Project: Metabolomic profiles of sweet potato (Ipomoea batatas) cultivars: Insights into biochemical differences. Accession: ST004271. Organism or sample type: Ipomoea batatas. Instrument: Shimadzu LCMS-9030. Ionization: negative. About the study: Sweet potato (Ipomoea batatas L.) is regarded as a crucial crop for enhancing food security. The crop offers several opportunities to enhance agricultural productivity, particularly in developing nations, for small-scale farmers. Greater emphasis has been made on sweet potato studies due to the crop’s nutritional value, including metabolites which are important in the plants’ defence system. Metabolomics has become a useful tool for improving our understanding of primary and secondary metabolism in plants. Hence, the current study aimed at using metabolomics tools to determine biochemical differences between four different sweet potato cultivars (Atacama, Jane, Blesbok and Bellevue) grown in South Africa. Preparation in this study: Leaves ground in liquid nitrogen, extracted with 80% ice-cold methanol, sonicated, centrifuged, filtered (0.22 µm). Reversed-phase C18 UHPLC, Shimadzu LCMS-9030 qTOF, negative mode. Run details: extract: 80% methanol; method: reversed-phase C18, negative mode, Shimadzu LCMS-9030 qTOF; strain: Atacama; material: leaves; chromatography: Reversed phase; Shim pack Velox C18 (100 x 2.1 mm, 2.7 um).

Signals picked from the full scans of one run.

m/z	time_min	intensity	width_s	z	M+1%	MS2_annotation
314.043	4.30	6.3e3	6	-	-
841.038	4.31	7.4e3	5	-	-
945.251	4.32	7.4e3	4	1	55
477.012	4.32	6.1e3	8	1	26
949.673	4.33	2.7e4	5	1	59
579.210	4.33	1.1e4	8	-	-	C28H35O13-
313.963	4.33	4.7e3	1	-	-
535.220	4.34	4.5e4	5	1	30	C27H35O11-
349.051	4.34	7.0e3	5	1	19
375.203	4.34	6.6e3	5	1	23
939.645	4.34	5.5e3	5	1	57
577.282	4.35	6.1e3	10	-	-
381.062	4.36	1.8e4	6	-	-
493.211	4.36	5.7e3	5	-	-
385.094	4.37	1.6e4	5	-	-	C20H17O8-
361.097	4.37	8.6e3	5	1	22
663.268	4.37	4.7e3	9	-	-
759.290	4.38	1.8e4	5	1	46
572.255	4.38	7.5e3	5	1	38
715.300	4.38	9.6e3	5	1	48
414.160	4.40	3.4e4	6	1	26
665.283	4.40	2.5e4	6	1	37	C33H45O14-
621.293	4.40	6.9e3	6	-	-	C32H45O12-
461.240	4.40	9.8e3	5	1	28
371.139	4.42	4.6e3	5	-	-
479.197	4.44	1.4e4	6	1	28
475.219	4.45	1.3e4	4	1	26
492.297	4.45	4.8e3	5	1	39
487.256	4.46	2.1e4	13	1	30
433.209	4.47	4.8e3	5	-	-
871.071	4.49	1.1e4	6	-	-
423.040	4.50	6.3e5	8	-	-	C18H15O10S-
425.040	4.50	8.2e4	7	-	-
940.172	4.50	1.6e4	7	1	44
328.059	4.50	5.6e3	7	-	-
313.036	4.50	4.9e3	8	-	-
423.500	4.50	4.7e3	5	-	-
423.520	4.50	5.2e3	5	-	-
385.094	4.51	1.3e4	6	1	26	C20H17O8-
295.122	4.51	1.2e4	6	-	-
777.136	4.51	4.8e3	6	-	-
939.168	4.51	3.1e4	7	-	-
424.043	4.51	2.0e5	7	-	-
869.070	4.51	4.7e4	6	1	41
343.008	4.51	2.4e4	6	-	-
445.022	4.52	8.0e3	9	-	-
343.083	4.52	1.5e4	7	-	-
426.042	4.52	1.4e4	7	-	-
327.980	4.52	1.2e4	4	-	-
491.028	4.53	1.5e4	9	-	-	C19H16NaO12S-
327.218	4.55	5.9e3	8	-	-
357.099	4.55	5.5e3	6	1	28	C19H17O7-
225.072	4.56	5.5e3	6	-	-
393.029	4.62	8.0e4	7	-	-	C17H13O9S-
395.029	4.63	7.4e3	4	-	-
394.033	4.63	1.5e4	7	-	-
213.150	4.64	3.6e4	5	-	-
635.236	4.64	1.7e4	5	1	38
591.246	4.65	6.7e3	6	-	-	C30H39O12-
214.153	4.65	5.2e3	6	1	13
395.017	4.67	1.0e4	3	1	23
563.215	4.72	8.8e3	7	1	31	C28H35O12-
727.264	4.76	4.9e3	5	-	-
647.272	4.77	7.7e3	16	-	-	C33H43O13-
207.139	4.77	7.1e3	5	1	19
293.176	4.88	1.6e4	6	1	22
239.088	4.88	6.6e3	7	-	-
487.256	4.98	7.1e4	6	1	27
445.245	5.05	7.5e3	6	1	24
521.277	5.14	5.9e3	11	-	-
493.222	5.17	6.8e3	6	-	-
523.292	5.17	7.8e3	10	-	-
575.308	5.30	4.9e3	11	-	-
447.240	5.47	1.0e4	6	1	29
517.117	5.48	4.7e3	6	1	30
449.255	5.50	1.6e4	6	1	28	C25H37O7-
293.212	6.01	1.1e4	6	-	-
461.255	6.05	2.0e4	6	-	-
493.282	6.05	2.0e4	6	1	29
462.259	6.06	5.5e3	6	-	-
463.271	6.09	4.1e4	6	1	31
563.254	6.11	4.6e3	8	1	33
575.254	6.12	7.7e3	8	-	-
265.148	6.18	2.9e4	7	1	16
557.298	6.18	5.0e3	3	1	35
779.325	6.19	5.2e3	12	-	-
941.517	6.20	2.9e4	6	1	51
774.340	6.20	1.4e4	12	-	-
715.342	6.21	9.8e3	11	1	40
721.367	6.22	7.4e5	13	-	-
397.136	6.22	1.3e4	11	-	-
722.064	6.22	5.9e3	6	-	-
722.093	6.22	5.7e3	6	-	-
723.157	6.22	5.4e3	6	-	-
722.153	6.22	5.3e3	6	-	-
723.320	6.22	4.6e3	2	-	-
771.359	6.22	4.1e4	10	1	40
711.338	6.22	2.7e5	11	1	35
757.343	6.22	5.1e4	11	1	38
738.357	6.22	1.7e4	11	1	42
